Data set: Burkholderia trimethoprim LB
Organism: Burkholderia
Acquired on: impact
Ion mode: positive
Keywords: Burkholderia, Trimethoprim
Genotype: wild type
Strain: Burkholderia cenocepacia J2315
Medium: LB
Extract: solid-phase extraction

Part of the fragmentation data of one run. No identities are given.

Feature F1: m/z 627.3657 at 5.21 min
70.0698:56 72.0854:20 120.0889:13 127.0953:11 129.1115:11 130.0951:12 147.1227:16 155.0921:31 171.1609:25 183.1620:19 199.1576:17 211.1593:13 217.1483:43 227.1186:12 229.1702:99 230.1730:12 245.1448:34 246.1978:20 252.1522:7 286.1960:47 287.1984:6 302.1706:7 326.1931:7 328.2450:11 337.2470:7 342.2056:7 344.2053:7 358.2364:7 383.2554:77 384.2572:13 472.3091:21 473.3144:7 527.8364:100 528.3378:53 528.8390:17 583.3611:11

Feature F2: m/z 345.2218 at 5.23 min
70.0696:76 86.1019:22 110.0787:87 111.0824:6 116.0786:100 117.0818:9 138.0755:5 166.0724:22 178.1463:22 183.1621:5 217.1646:8 221.1178:6 223.1707:24 229.1698:29 233.1583:7 234.1396:12 251.1680:46 252.1700:7

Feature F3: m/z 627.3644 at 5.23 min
70.0700:40 72.0853:11 120.0890:8 127.0951:8 129.1111:8 130.0953:6 147.1233:11 155.0921:30 171.1611:16 183.1619:20 199.1581:11 211.1591:15 217.1482:33 227.1181:8 229.1705:100 230.1299:8 230.1735:12 245.1457:31 246.1987:11 252.1508:6 270.1635:6 286.1956:45 287.2000:6 302.1707:7 328.2447:15 337.2480:7 342.2074:6 383.2552:74 384.2590:13 472.3112:9 479.3082:5 527.8365:55 528.3375:31 528.8388:10 530.3328:7 583.3628:7

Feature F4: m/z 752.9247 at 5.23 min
70.0698:11 166.0982:4 197.1416:5 199.1217:6 215.1540:25 217.1482:18 226.1342:6 227.1181:22 229.1711:5 233.1454:5 245.1457:14 261.1416:5 263.1574:14 268.1835:11 326.1938:13 340.1844:7 343.2211:5 344.2054:100 360.2167:6 387.2653:4 453.2769:5 489.2694:10 491.2840:6 588.3425:15 653.4056:15 654.4100:5 751.4191:34

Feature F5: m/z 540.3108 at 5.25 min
70.0699:20 86.1022:15 155.1284:6 183.1250:5 183.1618:5 185.1776:8 200.1530:32 201.1561:4 213.1744:6 215.1539:100 216.1575:11 228.1496:20 308.2176:6 316.2085:6 426.7740:4 427.2824:6

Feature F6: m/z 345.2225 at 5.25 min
70.0697:79 86.1022:20 110.0787:82 116.0784:100 138.0745:5 166.0725:18 178.1460:15 183.1623:7 217.1626:7 221.1194:7 223.1705:28 229.1706:44 234.1385:9 251.1672:49

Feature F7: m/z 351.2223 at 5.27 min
70.0697:75 71.0728:6 86.1019:16 95.0667:31 122.0795:76 123.0825:5 150.0771:8 183.1614:13 229.1705:100 230.1737:15 235.1719:53 236.1742:8 263.1684:74 264.1718:11

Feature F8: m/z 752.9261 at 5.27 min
70.0696:23 166.0972:6 169.1446:11 197.1421:7 199.1218:6 215.1540:71 216.1557:7 217.0972:7 217.1489:16 226.1344:17 227.1191:25 229.1696:13 230.1290:8 233.1441:7 244.1454:7 245.1453:19 261.1405:11 263.1576:21 268.1844:11 316.2082:11 326.1945:19 326.2284:11 340.1859:22 341.1917:6 343.2206:7 344.2055:100 360.2158:10 453.2771:14 489.2684:16 490.2708:6 588.3442:16 638.3977:7 653.4062:42 654.4097:15 750.3953:5 751.4224:64

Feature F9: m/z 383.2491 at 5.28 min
70.0697:53 72.0856:16 84.0500:5 86.1023:48 116.0787:6 130.0588:13 147.0862:29 169.1448:18 183.1631:9 185.1776:49 186.1806:6 197.1424:7 211.1586:10 213.1744:41 214.1786:7 227.1180:13 244.1458:100 245.1490:13 310.2343:11 326.2649:9

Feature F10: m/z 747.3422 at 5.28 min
70.0698:77 84.0861:10 86.1021:9 129.1114:15 130.0949:6 147.1227:21 183.1617:7 211.1587:7 213.1377:6 217.1491:10 226.1331:5 226.1708:16 229.1698:7 232.0803:16 244.1466:5 244.1824:100 245.1458:6 245.1851:13 260.0767:7 263.1563:5 308.1918:4 329.1390:5 357.1370:22 745.4460:5

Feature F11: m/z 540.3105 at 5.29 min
70.0697:29 86.1022:17 116.0783:4 155.1291:4 183.1618:6 185.1776:9 200.1531:27 201.1378:5 211.1587:4 213.1740:7 215.1539:100 216.1573:9 217.1501:4 228.1497:15 229.1712:4 244.1465:4 308.2188:5 316.2079:7 328.2457:5 426.7740:5 427.2833:11

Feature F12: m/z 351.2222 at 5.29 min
70.0698:66 71.0732:4 86.1026:17 95.0668:22 122.0795:70 123.0835:5 150.0763:8 183.1625:12 229.1705:100 230.1737:14 235.1717:47 236.1738:8 263.1688:67 264.1709:11 285.6921:5

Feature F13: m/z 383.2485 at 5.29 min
70.0698:46 72.0854:12 84.0501:5 86.1021:45 130.0586:14 147.0863:28 169.1452:18 183.1620:7 185.1777:45 186.1811:6 197.1416:7 211.1582:8 213.1743:39 214.1782:6 227.1178:11 244.1458:100 245.1488:13 310.2343:12 326.2659:8

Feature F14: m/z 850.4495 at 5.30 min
70.0696:5 132.0895:14 167.0930:5 183.1616:8 201.1523:47 202.1556:6 226.1348:4 229.1493:44 230.1294:43 244.1463:4 257.1458:100 258.1489:15 264.1526:6 349.2477:20 377.2441:8 411.2309:35 412.2347:8 593.3851:11 594.3887:4 621.3831:8

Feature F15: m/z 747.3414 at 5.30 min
70.0696:64 84.0862:8 86.1025:5 110.0790:4 120.0892:4 129.1108:15 130.0951:5 147.1232:22 183.1619:6 211.1587:5 213.1380:7 217.1484:9 226.1350:4 226.1702:15 229.1700:6 232.0800:14 244.1460:5 244.1825:100 245.1444:5 245.1855:11 260.0764:6 329.1392:5 357.1366:24

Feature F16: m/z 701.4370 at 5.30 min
70.0698:34 86.1020:8 95.0665:7 110.0787:7 120.0888:7 122.0794:17 129.1104:5 136.0843:4 147.0860:5 183.1619:36 184.1652:4 211.1591:17 215.1537:4 217.1492:8 226.1340:7 226.1707:7 227.1197:5 229.1705:100 230.1284:5 230.1738:13 235.1712:30 244.1463:19 245.1316:12 263.1684:93 264.1723:13 342.2640:4 360.2278:8 473.3208:8 699.4265:12 699.9268:11

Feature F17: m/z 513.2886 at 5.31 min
70.0697:24 72.0855:11 84.0501:6 86.1024:4 120.0889:13 171.1609:21 195.1265:5 199.1578:20 217.1487:10 245.1303:100 246.1338:11 342.2054:15 414.2471:27 414.7486:13 427.3008:5 455.2968:8

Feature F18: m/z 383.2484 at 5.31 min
70.0697:55 72.0855:15 84.0501:5 86.1021:46 130.0587:13 147.0864:31 169.1450:17 183.1616:10 185.1775:52 186.1808:5 197.1421:7 211.1587:11 213.1741:42 214.1774:5 227.1179:9 244.1457:100 245.1489:13 310.2334:13 326.2668:11

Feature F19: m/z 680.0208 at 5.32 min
70.0699:54 72.0860:16 101.0777:18 104.0597:21 110.0790:21 115.0946:14 118.0942:21 120.0887:55 183.1614:19 195.1267:20 205.1326:100 212.1537:23 217.1491:16 226.1345:39 235.1350:18 244.1452:16 245.1418:25 266.1431:32 278.1694:23 296.1812:20 314.6733:47 315.1757:20 323.1940:32 363.2040:27 395.2578:15 419.7506:32 430.2600:23 527.3192:62 528.3233:21 640.7028:21 641.0349:19 641.3744:16 673.7242:19 674.0602:28 674.3944:28 678.4246:18

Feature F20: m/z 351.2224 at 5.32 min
70.0699:78 86.1022:19 95.0670:29 110.0783:5 116.0779:4 122.0795:69 150.0757:4 183.1612:14 229.1705:100 230.1735:10 235.1719:53 236.1761:8 263.1687:70 264.1721:11

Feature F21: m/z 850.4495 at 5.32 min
70.0697:8 132.0897:14 167.0931:5 183.1618:11 201.1524:51 202.1561:6 211.1586:6 226.1342:5 229.1495:47 230.1291:45 231.1325:4 244.1456:12 251.1678:4 257.1463:100 258.1506:15 264.1523:7 337.2472:4 349.2483:19 354.2060:4 377.2446:8 411.2308:34 412.2343:7 496.3272:5 593.3862:13 621.3826:8 848.4917:6

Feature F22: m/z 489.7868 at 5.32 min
70.0697:86 72.0858:5 84.0495:5 86.1021:48 110.0788:8 115.0943:6 116.0780:19 120.0891:15 126.0635:6 136.0848:11 173.1402:35 183.1620:46 184.1642:7 198.1375:8 201.1380:14 203.1163:11 211.1586:23 217.1497:11 226.1351:29 226.1696:7 227.1359:7 229.1708:100 230.1745:8 235.1601:5 243.1272:6 244.1456:9 245.1442:12 263.1582:6 279.1906:6 326.2302:81 327.2335:17 340.1854:22 376.2454:9 453.2771:13

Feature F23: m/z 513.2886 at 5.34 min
70.0697:23 72.0855:11 84.0501:6 120.0889:13 171.1609:21 195.1266:5 199.1577:20 217.1486:10 245.1304:100 246.1337:12 342.2049:14 358.2372:4 414.2469:28 414.7480:13 427.3000:4 455.2967:8

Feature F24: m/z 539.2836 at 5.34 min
70.0697:54 86.1022:15 110.0788:18 116.0788:22 120.0889:6 129.1110:8 155.1282:4 156.0874:4 167.0927:24 183.1618:8 185.1772:13 200.1531:18 201.1364:7 211.1580:8 213.1746:10 215.1538:100 216.1565:9 217.1481:23 226.1350:5 226.1703:24 228.1503:10 229.1699:15 235.1363:8 244.1455:11 245.1465:6 251.1674:4 253.1478:8 316.2087:5 328.2455:6 340.1843:4 426.7733:5 427.2833:14 448.3351:5 476.3306:4

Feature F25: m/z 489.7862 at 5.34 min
70.0698:91 71.0729:7 72.0857:7 86.1023:50 98.0668:5 110.0794:9 115.0946:8 116.0782:16 120.0886:13 136.0850:11 155.0941:5 173.1402:33 183.1618:75 184.1638:8 198.1370:8 201.1365:15 203.1171:12 211.1586:32 212.1611:7 217.1491:10 226.1340:35 227.1362:7 229.1703:100 230.1742:10 243.1259:5 245.1447:7 263.1572:6 279.1884:5 324.2507:5 326.2297:83 327.2326:15 340.1853:26 341.1898:5 376.2461:13 389.7536:6 453.2757:10

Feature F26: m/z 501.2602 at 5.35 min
70.0698:52 86.1025:19 110.0787:17 115.0942:5 116.0788:13 120.0886:10 129.1104:4 133.0697:9 136.0850:15 155.0920:13 169.1466:6 183.1615:12 197.1412:5 212.1177:4 213.1012:13 215.1541:10 217.1476:11 226.1348:11 229.1710:11 230.1296:100 231.1335:9 244.1455:8 245.1453:8 252.1542:5 261.1401:5 269.1802:5

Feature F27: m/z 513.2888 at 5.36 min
70.0697:22 72.0855:12 84.0501:6 120.0888:13 171.1608:21 195.1264:5 199.1576:19 217.1484:9 245.1301:100 246.1336:12 342.2050:15 358.2373:4 414.2466:28 414.7484:13 427.2997:5 455.2968:8

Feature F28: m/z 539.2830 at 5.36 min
70.0698:56 86.1021:22 110.0785:25 116.0783:25 120.0886:7 129.1109:9 156.0877:6 167.0927:29 173.1407:5 183.1621:8 185.1776:17 195.1270:5 200.1532:14 201.1363:4 211.1587:9 213.1748:15 215.1538:100 216.1571:8 217.1488:27 218.1522:4 226.1351:8 226.1706:24 228.1493:7 229.1708:24 235.1354:9 244.1460:16 245.1454:9 251.1681:6 253.1475:10 316.2087:4 328.2462:7 339.2633:5 340.1864:5 407.2673:5 427.2844:14

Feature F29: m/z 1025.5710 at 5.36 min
70.0699:7 120.0891:5 199.1576:9 245.1306:23 296.2169:5 314.2084:5 342.2049:36 343.2088:7 355.1856:14 356.1707:8 358.2373:5 359.2336:5 373.1976:9 427.2993:11 455.2963:46 456.3003:12 472.3242:15 486.3040:13 554.3717:6 555.3681:14 556.3722:5 583.3641:100 584.3671:33 585.3710:7 653.4473:10 654.4480:5 682.4382:13 683.4438:5 781.5145:22 782.5173:10 827.4859:93 828.4895:41 829.4918:10

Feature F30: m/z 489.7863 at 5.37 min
70.0697:83 71.0727:5 72.0852:5 86.1021:56 98.0665:5 110.0782:5 115.0944:7 116.0781:12 120.0888:9 126.0632:5 136.0847:8 173.1401:40 183.1615:79 184.1651:9 198.1372:11 201.1373:13 203.1173:8 211.1584:39 217.1495:9 226.1340:32 227.1366:6 229.1704:100 230.1728:11 243.1259:4 245.1451:8 263.1575:6 279.1898:12 324.2511:5 326.2296:89 327.2336:16 340.1855:30 341.1872:6 376.2470:9 389.7523:8 390.2566:4 453.2771:11

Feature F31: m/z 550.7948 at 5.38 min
70.0697:30 116.0785:4 133.0700:5 136.0851:18 155.0922:12 183.1617:13 213.1018:8 217.1483:12 230.1294:100 231.1320:10 235.1608:12 245.1456:9 252.1523:6 263.1568:11 337.2464:14 365.2437:6 419.7552:8

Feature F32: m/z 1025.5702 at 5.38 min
70.0698:5 120.0888:5 148.0704:4 199.1578:8 245.1306:21 296.2175:5 314.2086:5 342.2046:34 343.2083:6 355.1860:14 356.1707:8 358.2382:5 359.2329:6 373.1981:9 427.2991:11 455.2963:43 456.2998:11 472.3237:14 486.3041:13 554.3723:6 555.3687:13 556.3717:4 583.3640:100 584.3668:32 585.3716:6 653.4460:9 654.4478:5 682.4395:11 683.4431:4 781.5142:21 782.5171:9 827.4863:85 828.4897:40 829.4923:10

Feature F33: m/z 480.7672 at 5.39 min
70.0698:75 72.0857:9 84.0511:8 84.0865:11 86.1019:35 102.0623:14 104.0602:14 110.0785:11 116.0788:24 118.0941:21 120.0888:11 129.1110:74 130.1154:11 140.0801:8 167.0930:70 168.0968:7 183.1618:7 185.1048:54 215.0987:6 217.1482:37 226.1707:86 227.1741:9 229.1703:18 231.1852:7 233.1120:66 234.1148:8 243.0961:11 245.1454:19 261.1089:48 339.2631:14 350.7474:100 351.2494:42 351.7511:10 456.3485:22 471.7924:16 472.2946:10

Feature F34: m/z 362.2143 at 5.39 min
70.0697:98 71.0726:5 86.1021:34 110.0787:100 116.0786:100 117.0819:9 120.0891:15 138.0758:8 166.0728:13 178.1461:18 183.1624:5 212.1339:8 223.1706:34 234.1566:7 251.1675:30 257.1569:6 263.1573:41 264.1589:5 268.1273:13 285.1542:25 286.1583:5

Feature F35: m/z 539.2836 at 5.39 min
70.0698:33 86.1022:16 110.0787:7 116.0783:9 167.0930:7 183.1619:5 185.1776:18 200.1533:5 211.1587:5 213.1748:17 215.1539:100 216.1563:7 217.1487:6 226.1332:6 226.1706:6 229.1702:15 244.1466:8 245.1327:4 301.1718:5 326.2661:5 328.2451:8 427.2834:6

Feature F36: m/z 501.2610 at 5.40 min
70.0699:72 72.0857:7 86.1022:18 110.0783:12 115.0942:4 116.0784:16 120.0889:12 127.0951:5 129.1123:7 133.0697:11 136.0846:15 155.0920:11 173.1400:6 183.1612:16 211.1573:5 213.1014:11 215.1548:8 217.1485:10 226.1338:10 229.1701:11 230.1294:100 231.1330:11 233.1444:5 244.1459:6 245.1446:9 252.1507:5 261.1421:5 337.2473:7

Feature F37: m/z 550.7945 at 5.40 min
70.0696:31 133.0697:5 136.0848:18 155.0918:13 183.1618:14 213.1019:8 217.1485:11 230.1293:100 231.1322:11 235.1600:12 245.1456:9 252.1514:8 263.1569:12 337.2467:16 365.2438:6 419.7554:8

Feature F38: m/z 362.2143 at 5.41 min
70.0696:80 71.0727:5 86.1026:20 110.0786:100 111.0817:5 116.0782:87 120.0891:11 138.0753:7 166.0720:12 178.1459:19 212.1323:6 223.1707:30 233.1557:5 251.1672:33 252.1699:5 257.1573:7 263.1568:41 264.1609:9 268.1282:9 285.1542:22 286.1603:4

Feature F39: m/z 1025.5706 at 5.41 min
70.0698:5 120.0886:5 148.0703:5 199.1577:7 245.1306:22 296.2170:4 314.2086:4 342.2046:31 343.2083:6 355.1856:12 356.1704:7 358.2370:5 359.2342:4 373.1971:9 427.2996:10 453.2440:4 455.2963:40 456.3002:11 472.3237:14 486.3040:13 554.3721:7 555.3682:14 556.3727:4 583.3637:100 584.3675:31 585.3715:7 653.4468:9 654.4473:6 682.4383:12 683.4425:4 781.5137:24 782.5172:11 827.4863:96 828.4891:42 829.4919:11

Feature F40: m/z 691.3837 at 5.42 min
70.0696:53 72.0854:21 86.1019:24 110.0787:15 120.0890:10 155.0915:10 169.1449:100 170.1475:9 183.1621:36 185.1774:48 197.1420:43 211.1588:38 213.1741:40 215.1541:9 217.1473:11 223.1695:19 226.1343:24 226.1706:10 229.1700:66 244.1464:14 244.1822:58 245.1453:15 251.1665:28 263.1561:10 310.2332:22 355.1861:24 392.2433:11 428.2430:13 486.2356:11 487.2781:23 487.7775:10 488.3214:20 585.3436:25 585.8469:18 689.4160:16 689.4815:41
